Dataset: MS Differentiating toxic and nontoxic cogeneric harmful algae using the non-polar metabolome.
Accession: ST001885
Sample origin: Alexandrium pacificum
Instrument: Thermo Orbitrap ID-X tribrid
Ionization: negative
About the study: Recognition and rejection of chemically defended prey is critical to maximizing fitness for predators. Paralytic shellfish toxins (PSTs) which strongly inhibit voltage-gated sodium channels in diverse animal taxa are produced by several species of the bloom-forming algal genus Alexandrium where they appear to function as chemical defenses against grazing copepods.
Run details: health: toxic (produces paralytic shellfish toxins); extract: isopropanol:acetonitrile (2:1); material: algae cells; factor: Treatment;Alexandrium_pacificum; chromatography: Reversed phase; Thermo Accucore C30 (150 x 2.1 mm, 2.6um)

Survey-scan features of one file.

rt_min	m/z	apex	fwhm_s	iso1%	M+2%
0.69	195.811	1.6e7	2	-	-
0.70	197.808	2.1e7	2	-	-
0.70	199.805	9.0e6	2	-	-
0.70	201.802	2.0e6	2	-	-
0.75	272.960	7.5e6	7	28	-
0.75	323.090	4.4e6	8	14	33
0.76	252.902	7.5e6	4	-	-
0.76	254.899	7.0e6	4	26	25
0.76	262.931	6.8e6	5	27	61
0.76	244.870	3.0e6	3	21	36
0.76	242.873	2.3e6	4	-	-
0.76	253.903	2.3e6	4	-	-
0.77	376.910	2.0e6	4	30	68
0.77	160.842	1.0e7	2	-	-
0.77	162.839	9.5e6	2	-	-
0.77	164.836	3.5e6	2	-	-
0.78	337.106	3.6e6	10	17	-
0.78	321.111	3.5e6	8	18	34
0.78	274.957	2.1e6	7	-	-
0.79	158.978	8.1e6	10	14	17
0.79	307.096	7.7e6	9	15	31
0.79	365.137	6.1e6	9	17	29
0.79	379.116	5.7e6	9	18	35
0.79	349.106	3.8e6	9	20	-
0.79	371.096	2.5e6	3	-	-
0.79	381.132	2.4e6	13	-	-
0.79	327.041	2.3e6	9	-	-
0.80	293.080	8.3e6	6	9	33
0.80	317.124	5.1e6	6	-	-
0.80	393.132	5.0e6	9	18	26
0.80	343.139	4.8e6	5	-	-
0.80	435.143	3.6e6	9	-	-
0.80	331.140	3.3e6	6	-	-
0.80	359.134	2.9e6	6	-	-
0.80	287.114	2.8e6	7	-	-
0.80	303.109	2.3e6	6	-	-
0.80	329.124	2.3e6	8	-	-
0.80	367.116	2.3e6	10	-	-
0.80	321.075	2.1e6	9	-	-
0.80	386.939	2.1e6	7	-	-
0.80	395.148	2.1e6	13	-	-
0.80	353.137	2.0e6	8	-	-
0.80	409.127	1.9e6	9	-	-
0.81	351.121	7.0e6	7	15	29
0.81	407.148	6.0e6	8	20	31
0.81	363.121	5.5e6	7	21	34
0.81	257.104	4.5e6	6	-	-
0.81	437.159	4.2e6	10	-	-
0.81	271.119	4.2e6	6	-	-
0.81	315.145	4.1e6	9	-	-
0.81	417.177	4.1e6	7	-	-
0.81	405.132	4.0e6	7	-	-
0.81	409.164	3.9e6	9	22	42
0.81	419.148	3.7e6	8	-	-
0.81	359.171	3.5e6	11	-	-
0.81	373.150	3.4e6	8	-	-
0.81	423.143	3.3e6	12	-	-
0.81	313.129	3.2e6	7	-	-
0.81	451.175	3.2e6	10	-	-
0.81	421.127	3.2e6	10	-	-
0.81	377.137	3.1e6	8	-	-
0.81	479.170	3.1e6	8	-	-
0.81	335.090	3.0e6	8	-	-
0.81	377.101	2.9e6	9	-	-
0.81	301.129	2.8e6	9	-	-
0.81	273.135	2.8e6	10	-	-
0.81	429.177	2.8e6	8	-	-
0.81	375.166	2.8e6	10	-	-
0.81	391.116	2.7e6	12	-	-
0.81	379.153	2.7e6	14	-	-
0.81	349.142	2.6e6	9	-	-
0.81	299.114	2.6e6	8	-	-
0.81	369.155	2.5e6	9	-	-
0.81	493.185	2.4e6	8	-	-
0.81	385.150	2.3e6	7	-	-
0.81	415.161	2.3e6	9	-	-
0.81	403.161	2.1e6	8	-	-
0.81	383.171	2.0e6	10	-	-
0.81	333.075	1.9e6	6	-	-
0.81	375.121	1.9e6	11	-	-
0.82	239.093	6.0e6	6	-	-
0.82	283.119	5.2e6	6	-	-
0.82	421.164	4.9e6	9	21	35
0.82	329.160	4.5e6	11	21	-
0.82	393.168	4.4e6	9	-	-
0.82	431.193	4.1e6	9	27	-
0.82	365.101	3.8e6	10	-	-
0.82	387.166	3.4e6	8	-	-
0.82	357.155	3.4e6	11	-	-
0.82	361.150	3.4e6	6	-	-
0.82	399.166	3.4e6	7	-	-
0.82	327.145	3.0e6	9	-	-
0.82	473.204	2.9e6	10	-	-
0.82	341.160	2.9e6	10	-	-
0.82	449.159	2.8e6	9	-	-
0.82	325.129	2.5e6	7	-	-
0.82	423.179	2.5e6	12	-	-
0.82	433.164	2.5e6	10	-	-
0.82	361.106	2.5e6	6	-	-
0.82	371.135	2.4e6	6	-	-
